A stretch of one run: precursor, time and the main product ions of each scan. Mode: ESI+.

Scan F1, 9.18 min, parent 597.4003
# INTENSE
219.1743

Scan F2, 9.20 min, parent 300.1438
# INTENSE
282.2469 / 283.2563
# MODERATE
240.7895
# FAINT
98.0838 / 106.0271 / 156.0567 / 157.0816 / 210.2297 / 215.0972 / 222.1965 / 229.1774 / 245.2658 / 254.3194 / 256.0343 / 257.1154 / 258.2464 / 263.3116 / 264.2730 / 265.3155 / 271.1932 / 272.2498

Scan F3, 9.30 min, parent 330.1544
# INTENSE
92.0074 / 186.0352 / 207.1272
# MODERATE
270.2785 / 298.2461 / 312.2269 / 313.1340
# FAINT
123.0626 / 145.1285 / 183.0240 / 186.9798 / 188.1289 / 197.0348 / 206.0445 / 227.2661 / 254.1785 / 255.1461 / 258.2024 / 269.2647 / 272.2944 / 283.2807 / 294.0686 / 297.2722 / 302.7330 / 311.1647 / 320.9124

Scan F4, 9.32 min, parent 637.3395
# INTENSE
353.1877 / 581.2881 / 637.3422
# MODERATE
525.2261 / 581.2121
# FAINT
133.0858 / 165.0312 / 184.0736 / 241.0626 / 297.1252 / 393.0863 / 525.1622

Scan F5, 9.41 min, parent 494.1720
# INTENSE
426.1318 / 475.4401 / 476.3942
# MODERATE
277.1157 / 435.1914 / 471.9141 / 477.3001
# FAINT
151.0860 / 158.0200 / 293.0626 / 295.1396 / 309.0502 / 321.2098 / 325.0663 / 331.1130 / 343.1459 / 346.4067 / 361.1698 / 367.0970 / 390.1081 / 412.2867 / 424.2268 / 434.0895 / 436.3128 / 441.6538 / 445.2471 / 458.3161 / 485.2087

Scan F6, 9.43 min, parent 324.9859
# INTENSE
307.1483
# MODERATE
265.1767 / 267.1231 / 283.0227 / 289.2450 / 306.1309
# FAINT
107.0155 / 123.0858 / 137.0900 / 139.1351 / 165.1298 / 177.0895 / 192.9283 / 206.9351 / 209.0278 / 211.1279 / 237.0747 / 247.1463 / 249.1512 / 250.9889 / 266.2256 / 268.2833 / 269.0112 / 279.1841 / 281.0685 / 283.7773 / 291.2637 / 308.1736

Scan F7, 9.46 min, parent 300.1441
# INTENSE
282.2325 / 283.1166
# MODERATE
185.0903 / 244.3064 / 258.2159 / 265.2065
# FAINT
80.9080 / 105.9723 / 109.9132 / 155.1704 / 158.8373 / 201.1718 / 212.0986 / 220.1216 / 222.8603 / 225.2000 / 226.2426 / 237.1003 / 239.2596 / 242.2947 / 252.0912 / 260.0840 / 264.2436 / 284.1247

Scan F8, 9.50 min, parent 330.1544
# INTENSE
207.1014
# MODERATE
186.0185 / 268.2714 / 313.2100
# FAINT
145.1209 / 165.1122 / 183.0151 / 254.0943 / 255.0272 / 256.2001 / 258.0367 / 269.2697 / 270.2581 / 271.1223 / 272.1724 / 284.1843 / 288.2031 / 302.9301 / 311.1943 / 312.1794

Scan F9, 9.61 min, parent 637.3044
# INTENSE
392.9657 / 581.1728
# MODERATE
336.9514 / 469.0392 / 525.0746 / 628.8544
# FAINT
307.0969 / 363.1861 / 413.0327 / 449.0966 / 502.7419 / 619.3564

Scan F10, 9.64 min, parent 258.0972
# INTENSE
199.0603 / 241.1811
# MODERATE
104.1051 / 222.2291 / 240.2679
# FAINT
83.0750 / 85.1222 / 96.0827 / 121.0928 / 149.0214 / 161.1286 / 168.1678 / 171.2021 / 186.1505 / 198.1638 / 201.1240 / 210.0179 / 210.8947 / 214.2126 / 216.1296 / 218.1397 / 223.1626 / 225.1023 / 230.1850 / 231.2053

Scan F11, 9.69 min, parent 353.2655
# INTENSE
230.1149 / 335.2048
# MODERATE
95.0952 / 109.0967 / 122.9773 / 151.1065 / 193.0073 / 293.1242 / 317.1985
# FAINT
111.1393 / 125.0910 / 127.0366 / 137.1149 / 165.0638 / 167.1232 / 171.0798 / 173.0913 / 177.1004 / 179.0408 / 191.0478 / 221.1501 / 223.1164 / 247.2695 / 275.2424 / 295.0848 / 307.3107 / 309.2394 / 336.2823

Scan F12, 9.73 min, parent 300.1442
# INTENSE
283.1784
# MODERATE
240.1977 / 282.2515
# FAINT
122.0828 / 124.1188 / 128.9205 / 154.1295 / 182.1074 / 187.0410 / 200.2074 / 242.2307 / 253.1840 / 254.1099 / 266.3302 / 281.1515

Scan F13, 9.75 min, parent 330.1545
# INTENSE
207.0721
# MODERATE
186.0442 / 268.2150 / 312.3197 / 313.3266
# FAINT
144.9848 / 183.0035 / 183.8645 / 187.2030 / 212.9270 / 254.3109 / 255.1666 / 256.1908 / 258.1595 / 267.1144 / 269.2707 / 270.1442 / 271.1643 / 272.2842 / 284.1913 / 288.1203 / 295.3295 / 302.7871 / 311.2874

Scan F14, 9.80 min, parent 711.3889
# INTENSE
369.1826
# MODERATE
447.1698
# FAINT
181.0268 / 621.3063 / 653.3307

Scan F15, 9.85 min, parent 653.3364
# INTENSE
369.1826
# MODERATE
181.0262 / 447.1700 / 653.3342
# FAINT
147.1171 / 245.0930 / 267.1524 / 353.1873 / 541.1615 / 597.2720 / 621.3082

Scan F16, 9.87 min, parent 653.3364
# INTENSE
369.1380
# MODERATE
447.1433 / 597.2263

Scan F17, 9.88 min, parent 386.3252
# INTENSE
310.3807 / 324.4002 / 368.2889 / 369.2195
# MODERATE
312.2174 / 325.3557 / 326.1266 / 329.3716 / 330.1967
# FAINT
125.9031 / 145.0477 / 149.1096 / 163.0622 / 163.9874 / 177.1197 / 218.2410 / 254.1451 / 256.1096 / 273.2172 / 298.1842 / 302.0790 / 307.2681 / 327.1702 / 331.1023 / 345.0350 / 351.2589 / 367.2507 / 369.9178

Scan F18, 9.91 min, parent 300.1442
# INTENSE
283.1866
# MODERATE
240.2170 / 254.1847
# FAINT
90.1006 / 127.8811 / 164.1763 / 167.1704 / 169.1786 / 199.0703 / 202.1040 / 208.9774 / 216.2072 / 256.1880 / 258.9869 / 265.2907 / 266.1191 / 269.2653 / 272.0377 / 283.9957

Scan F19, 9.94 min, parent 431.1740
# INTENSE
160.9495 / 224.9650 / 375.0295
# MODERATE
178.9767 / 311.1833 / 318.9954 / 335.0975
# FAINT
164.9626 / 215.1269 / 243.0205 / 254.9770 / 271.1456 / 279.1163 / 320.8636 / 342.9649 / 357.0585 / 371.0875 / 413.1936

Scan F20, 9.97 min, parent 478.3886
# INTENSE
167.9930
# MODERATE
109.0999 / 123.0801 / 192.8121 / 220.9942 / 239.9072 / 249.8967 / 267.7112 / 279.8800 / 283.0185 / 327.6679 / 358.1507 / 397.7478 / 421.1638

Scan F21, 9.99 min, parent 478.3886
# INTENSE
460.2420 / 461.2862
# MODERATE
391.2738 / 418.0485 / 419.1284 / 420.2538 / 421.2916 / 450.8990
# FAINT
123.0034 / 284.2835 / 293.2140 / 343.0293 / 347.1777 / 352.1140 / 389.3277 / 392.4629 / 393.2110 / 403.0126 / 416.0463 / 417.0940 / 427.1600 / 437.3126 / 438.0189 / 442.3456 / 443.4148 / 452.0571 / 459.3440 / 469.0137

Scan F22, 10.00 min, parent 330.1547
# INTENSE
207.0396
# MODERATE
186.0031 / 268.2596 / 311.3376 / 312.2629 / 313.1822
# FAINT
108.0064 / 123.1163 / 145.0142 / 165.1037 / 186.8074 / 187.9536 / 206.1594 / 213.2619 / 215.2563 / 242.0373 / 254.1300 / 255.0895 / 256.1693 / 258.1324 / 269.2800 / 270.0774 / 272.1626 / 295.2318 / 298.2202

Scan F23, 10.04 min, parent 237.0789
# INTENSE
103.9749 / 219.0969
# MODERATE
105.1263
# FAINT
63.0094 / 99.0927 / 107.0213 / 123.0606 / 145.9967 / 149.0622 / 159.1707 / 161.1694 / 163.0704 / 166.8030 / 171.1782 / 172.1858 / 173.1755 / 175.0952 / 177.1156 / 178.1548 / 179.1938 / 181.1875 / 191.1031 / 195.1885 / 201.0458 / 209.9818 / 218.0630

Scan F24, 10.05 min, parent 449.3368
# INTENSE
409.7870
# MODERATE
181.0334 / 358.8986 / 360.8972 / 419.7823
# FAINT
123.1158 / 138.9937 / 140.9907 / 148.8771 / 179.0351 / 318.8547 / 320.8546 / 330.8542 / 359.9039 / 391.7762 / 407.7880 / 408.7903 / 418.7882 / 431.3424

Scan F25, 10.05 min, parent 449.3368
# INTENSE
431.2285
# MODERATE
389.3513 / 391.3352
# FAINT
109.0511 / 133.0346 / 197.9668 / 279.2966 / 307.2758 / 311.1892 / 317.1310 / 319.0435 / 329.2066 / 345.0960 / 367.0592 / 373.3327 / 374.0549 / 390.3732 / 403.3325 / 405.0076 / 407.4182 / 408.1857 / 413.2701 / 414.2226 / 421.9622 / 432.0998 / 433.0303 / 438.2868 / 440.4420

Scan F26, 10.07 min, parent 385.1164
# INTENSE
163.0606
# MODERATE
181.0712 / 281.0514 / 299.0620
# FAINT
149.0450 / 237.0797 / 297.0461 / 385.1178

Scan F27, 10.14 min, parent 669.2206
# INTENSE
613.3240 / 650.6951 / 651.5200 / 652.3785
# MODERATE
203.1637 / 366.1974 / 367.1969 / 369.3162 / 423.3153 / 476.4753 / 493.3732 / 495.3597 / 509.5755 / 519.5109 / 525.6748 / 534.0746 / 539.1558 / 548.4785 / 551.0921 / 554.4866 / 599.8224 / 605.4814 / 609.4152 / 623.9767 / 633.4485 / 642.0717 / 643.9279 / 653.0424

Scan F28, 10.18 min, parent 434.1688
# INTENSE
385.0181
# MODERATE
236.9923 / 416.8746

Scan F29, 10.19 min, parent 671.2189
# INTENSE
565.5312 / 653.6030
# MODERATE
371.3660 / 405.2747 / 413.3571 / 433.4038 / 457.2007 / 474.9958 / 495.1178 / 556.5920 / 573.4713 / 582.5900 / 610.1457 / 611.1952 / 624.4091 / 654.5466
# FAINT
181.0058 / 295.2911 / 399.1943 / 439.3162 / 446.1385 / 450.1278 / 452.7216 / 481.2202 / 535.2938 / 589.0513 / 635.6258 / 652.6146

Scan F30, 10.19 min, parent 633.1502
# INTENSE
615.2662
# MODERATE
227.0441 / 385.3529 / 501.4076 / 529.9727 / 545.4804 / 571.5176 / 572.5222 / 573.4810 / 575.2925 / 577.3351 / 598.0170 / 616.2510
# FAINT
208.0297 / 253.1339 / 307.1010 / 327.1787 / 337.2679 / 368.3966 / 419.4285 / 458.2571 / 513.0888 / 518.4214 / 533.3536 / 552.2010 / 559.3809 / 561.8400 / 569.5635

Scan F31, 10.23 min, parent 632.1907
# INTENSE
357.1740 / 373.0610
# MODERATE
223.1810 / 224.1127 / 225.1282 / 359.0656 / 372.1703 / 374.4496 / 375.1989 / 447.1627 / 449.1014 / 487.1935 / 528.3773 / 597.0858 / 613.5873 / 614.5128 / 615.4469
# FAINT
297.1790 / 358.1583 / 391.2077 / 425.2859 / 428.4712 / 498.0050 / 536.3246 / 543.6268 / 569.3286 / 580.2560 / 593.3769

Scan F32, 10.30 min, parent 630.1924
# INTENSE
357.0055 / 373.0878 / 447.0676 / 595.0716
# MODERATE
223.0987 / 225.0141 / 355.0734 / 371.0858 / 372.0700 / 445.1019 / 446.1210 / 611.6843 / 612.6798
# FAINT
141.0118 / 223.9561 / 345.3624 / 356.1594 / 358.8933 / 388.8743 / 430.3522 / 431.0302 / 475.1865 / 486.2142 / 540.7979 / 547.4567 / 572.0571 / 583.3929 / 593.2799

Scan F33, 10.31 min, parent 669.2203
# INTENSE
609.2430 / 650.4840 / 651.5346
# MODERATE
202.0394 / 227.0927 / 265.0269 / 323.0851 / 375.0748 / 407.1949 / 433.3887 / 437.2139 / 439.3673 / 481.3030 / 497.4980 / 506.4369 / 544.6952 / 548.5012 / 575.2412 / 585.0918 / 611.0942 / 613.2922 / 620.4365 / 623.5392 / 624.5609 / 626.2935 / 627.1026 / 642.2155 / 652.4079

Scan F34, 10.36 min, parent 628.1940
# INTENSE
355.0505 / 370.9812 / 445.0334
# MODERATE
222.9512 / 415.2458 / 593.1746 / 609.5139 / 610.4402 / 611.2730
# FAINT
184.1660 / 206.9515 / 221.0641 / 224.9671 / 235.0879 / 240.9960 / 244.1123 / 269.9736 / 281.1091 / 370.0531 / 397.2229 / 429.0569 / 439.5033 / 443.2235 / 463.9283 / 542.7849 / 570.3333 / 581.5909 / 592.5112

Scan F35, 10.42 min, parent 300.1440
# INTENSE
282.1305 / 283.1205
# MODERATE
229.0878 / 240.0969
# FAINT
98.0747 / 99.1207 / 123.9736 / 126.0774 / 130.9940 / 142.0028 / 158.8177 / 167.9447 / 172.1551 / 175.0794 / 212.2655 / 214.0786 / 241.9802 / 255.9824 / 265.2130

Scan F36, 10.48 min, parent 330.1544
# INTENSE
207.0613
# MODERATE
186.0238 / 268.3263 / 269.2726 / 313.2665
# FAINT
123.0291 / 136.9514 / 138.0633 / 145.1502 / 164.9130 / 169.0853 / 183.0491 / 187.1364 / 197.1879 / 198.0374 / 253.1649 / 254.1954 / 255.1937 / 256.2351 / 257.8279 / 270.2524 / 271.0508 / 272.1614 / 287.0837 / 303.0928 / 311.1501 / 312.3222 / 320.8586

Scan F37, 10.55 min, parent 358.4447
# INTENSE
318.8565 / 328.8521
# MODERATE
267.9681 / 269.9662
# FAINT
300.8455 / 317.8603

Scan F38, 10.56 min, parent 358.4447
# INTENSE
298.8483 / 300.1966 / 340.3272 / 341.2172
# MODERATE
123.0125 / 149.0096 / 158.1386 / 167.8324 / 191.2349 / 194.1172 / 197.0816 / 207.0997 / 208.9469 / 214.1015 / 222.1837 / 225.1152 / 226.1811 / 237.2578 / 245.0788 / 268.1660 / 313.1226 / 315.9786 / 335.9918 / 342.6938
# FAINT
146.0170 / 150.1007 / 283.2639 / 341.8312

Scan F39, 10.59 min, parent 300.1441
# INTENSE
126.1250 / 283.2755
# MODERATE
112.0192 / 135.9991 / 165.0869 / 182.0537 / 197.0210 / 212.0424 / 270.0112 / 272.1050 / 282.1489
# FAINT
111.0486 / 168.1003 / 194.1080 / 199.8553 / 206.0797 / 223.2003 / 237.3008 / 259.1349

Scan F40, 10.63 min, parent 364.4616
# INTENSE
346.3401 / 347.2436
# MODERATE
178.1696 / 276.2722 / 277.1982 / 305.2369 / 336.9563 / 355.0438
# FAINT
111.1515 / 123.8578 / 150.0295 / 192.0933 / 207.1258 / 235.2545 / 251.0978 / 263.1373 / 265.2483 / 282.2700 / 285.1740 / 306.0940 / 307.3749 / 319.3365 / 320.2954 / 323.0201 / 327.2009 / 329.2234 / 356.1714 / 357.7279

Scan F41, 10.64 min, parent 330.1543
# INTENSE
207.0807
# MODERATE
186.1102 / 268.3099 / 272.1433 / 312.3282 / 313.1986
# FAINT
124.1014 / 136.9773 / 145.1725 / 165.0860 / 168.8308 / 180.9464 / 182.0318 / 186.9903 / 205.1562 / 239.2491 / 254.0942 / 255.1968 / 256.1173 / 258.1404 / 269.2704 / 270.1048 / 271.1837 / 295.2909 / 311.0846

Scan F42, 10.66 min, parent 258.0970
# INTENSE
241.1921
# MODERATE
212.2346 / 230.2431
# FAINT
85.1183 / 98.0346 / 110.9731 / 129.9222 / 135.0023 / 141.0931 / 143.9196 / 147.0971 / 151.0849 / 158.0097 / 168.0283 / 171.8540 / 177.1038 / 182.1128 / 190.0372 / 199.0956 / 199.9207 / 211.0897 / 216.1196 / 217.1082 / 223.2017 / 239.1173

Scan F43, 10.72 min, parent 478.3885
# INTENSE
391.3095 / 460.3145 / 461.4003
# MODERATE
418.3773 / 419.2210 / 420.2893 / 437.2176 / 438.0828 / 447.2751
# FAINT
309.2275 / 329.3750 / 333.1908 / 348.4050 / 353.2563 / 358.2138 / 369.3301 / 390.6516 / 410.2523 / 411.2941 / 417.6799 / 421.3126 / 422.5188 / 433.5093 / 434.3342 / 442.3443 / 443.3043 / 459.4137 / 469.2529

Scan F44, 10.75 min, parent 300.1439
# INTENSE
282.0966 / 283.2055
# MODERATE
105.9427 / 114.0847 / 168.0089 / 240.0858 / 259.0287
# FAINT
97.0260 / 110.1050 / 116.0057 / 122.0914 / 122.9425 / 203.2158 / 223.0858 / 224.1985 / 225.1621 / 237.0292 / 239.0400 / 241.2488 / 244.8958 / 255.3013 / 257.0403 / 265.0315 / 268.1412 / 272.1003 / 300.1465

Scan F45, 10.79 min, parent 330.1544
# INTENSE
330.1555
# FAINT
145.1044 / 186.0582 / 258.0980

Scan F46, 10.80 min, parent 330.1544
# INTENSE
186.0043 / 207.0818
# MODERATE
183.0523 / 268.2718 / 269.2841 / 289.0107 / 313.1374
# FAINT
73.0673 / 108.9959 / 123.0686 / 137.1654 / 139.0074 / 145.0767 / 182.1399 / 187.9760 / 191.2159 / 241.1808 / 253.1107 / 254.9890 / 258.1842 / 272.1060 / 287.9541 / 295.2578 / 299.2103 / 302.8019 / 311.2596 / 312.2455 / 320.8384

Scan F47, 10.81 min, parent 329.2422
# INTENSE
268.1921 / 311.2376 / 312.3059
# MODERATE
181.1491 / 186.0154 / 187.1157 / 197.1101 / 250.9198 / 252.9109 / 254.9931 / 269.1490 / 310.2825
# FAINT
125.0084 / 137.1537 / 177.0034 / 183.0512 / 195.0800 / 212.9433 / 223.1645 / 233.0434 / 258.0940 / 265.1235 / 270.1349 / 288.0567 / 294.3605 / 299.3021 / 302.8951 / 319.8401

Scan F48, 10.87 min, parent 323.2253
# INTENSE
305.1072
# MODERATE
263.0990 / 265.2056
# FAINT
109.0336 / 111.0936 / 123.0026 / 136.9768 / 161.0332 / 165.0559 / 175.0681 / 178.8960 / 183.0139 / 186.0191 / 193.1211 / 207.1711 / 209.0406 / 211.1652 / 235.1509 / 249.2449 / 262.2117 / 266.1412 / 277.2221 / 281.1379 / 281.9135 / 287.1627 / 291.0529 / 295.2079 / 305.9719

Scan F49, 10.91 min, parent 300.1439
# INTENSE
254.2119 / 282.2131 / 283.2081
# MODERATE
106.1143 / 168.0438 / 207.0181 / 212.1758 / 223.0753 / 234.2525 / 236.0233 / 239.1157 / 242.0017 / 264.3129
# FAINT
90.0106 / 95.0604 / 154.9131 / 169.1017 / 194.1414 / 240.2105 / 256.0194 / 259.8219 / 273.2279

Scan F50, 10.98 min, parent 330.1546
# INTENSE
207.2147 / 312.1160
# MODERATE
185.9477 / 268.3233 / 313.1725
# FAINT
73.0759 / 124.0363 / 137.0228 / 144.9479 / 183.0811 / 187.1318 / 197.2387 / 209.1443 / 213.2056 / 254.2224 / 255.1455 / 256.1082 / 258.1723 / 269.1237 / 270.1634 / 271.2303 / 272.2332 / 285.1266 / 289.1293 / 295.2764 / 302.0129 / 303.0088 / 320.7518

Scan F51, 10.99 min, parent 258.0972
# INTENSE
241.1209
# MODERATE
199.0031 / 240.2365
# FAINT
97.9411 / 104.0629 / 106.0510 / 108.9918 / 114.1170 / 114.9631 / 122.9769 / 129.0367 / 132.9902 / 144.1631 / 152.1118 / 175.1896 / 186.1721 / 189.9976 / 195.2332 / 197.1131 / 198.0347 / 200.0287 / 210.1436 / 216.9295 / 222.0043 / 223.2184 / 229.0804 / 239.1899 / 242.9120

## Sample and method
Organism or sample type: Homo sapiens
Mass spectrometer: LTQ Velos ETD
Clinical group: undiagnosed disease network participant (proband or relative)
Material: blood plasma
Method: LC-MS/MS lipidomics positive mode
Title: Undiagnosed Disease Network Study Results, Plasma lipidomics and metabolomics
